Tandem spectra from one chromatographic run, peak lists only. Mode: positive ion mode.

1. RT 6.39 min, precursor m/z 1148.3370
780.5461; 100 | 758.5649; 74 | 1148.3394; 25 | 721.4823; 6 | 184.0724; 6 | 781.5527; 5

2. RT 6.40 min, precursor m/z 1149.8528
759.5735; 100 | 758.5666; 98 | 781.5543; 95 | 1149.8412; 83 | 782.5646; 83 | 780.5515; 74 | 760.5676; 19 | 783.5689; 17 | 184.0733; 12 | 758.6233; 8 | 761.5726; 6 | 760.6033; 6 | 783.5986; 6 | 597.4911; 6

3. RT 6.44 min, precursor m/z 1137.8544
758.5645; 100 | 759.5705; 58 | 808.5893; 15 | 184.0750; 11

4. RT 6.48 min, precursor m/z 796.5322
580.5376; 100 | 184.0730; 58 | 779.5641; 18 | 579.5339; 16 | 785.5894; 14 | 784.5866; 12 | 786.5899; 7 | 737.4535; 4

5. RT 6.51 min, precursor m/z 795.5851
795.5852; 100 | 579.5341; 96 | 784.5843; 74 | 778.5633; 17 | 184.0732; 15 | 747.4927; 9 | 654.5540; 8 | 623.5043; 7 | 785.5793; 4

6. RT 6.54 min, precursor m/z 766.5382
625.5193; 100 | 766.5460; 89 | 339.2901; 10 | 184.0735; 8

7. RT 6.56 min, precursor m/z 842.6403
784.5847; 100 | 842.6357; 23 | 184.0732; 10

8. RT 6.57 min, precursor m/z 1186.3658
806.5616; 100 | 784.5851; 59 | 780.5467; 49 | 807.5845; 35 | 830.5583; 26 | 808.5849; 22 | 782.5818; 21 | 807.5540; 19 | 781.5399; 17 | 785.5718; 13 | 804.5671; 11 | 758.5662; 10 | 623.5012; 9 | 782.5386; 9

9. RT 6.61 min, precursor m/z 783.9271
184.0730; 100 | 782.0837; 8 | 185.0754; 4 | 124.9997; 4

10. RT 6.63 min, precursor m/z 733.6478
184.0731; 100 | 185.0760; 36 | 186.0773; 15 | 715.6021; 6 | 731.2782; 4

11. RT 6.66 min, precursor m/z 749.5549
386.2783; 100 | 385.2735; 79 | 364.2593; 47 | 608.5136; 41 | 365.2648; 30 | 509.2840; 7 | 731.5231; 6 | 508.2857; 5 | 607.5064; 4 | 279.2676; 3

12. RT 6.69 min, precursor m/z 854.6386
796.5858; 100 | 854.6324; 47 | 184.0737; 10 | 767.5801; 5

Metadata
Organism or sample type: Homo sapiens
Run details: treatment: subcutaneous leptin; clinical group: fatty liver disease (NAFLD); method: positive mode QTOF; time: 1 month; material: serum
Study: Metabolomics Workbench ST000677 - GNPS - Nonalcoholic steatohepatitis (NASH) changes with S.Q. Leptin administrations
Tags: Metabolomics Workbench, ST000677, MS analysis
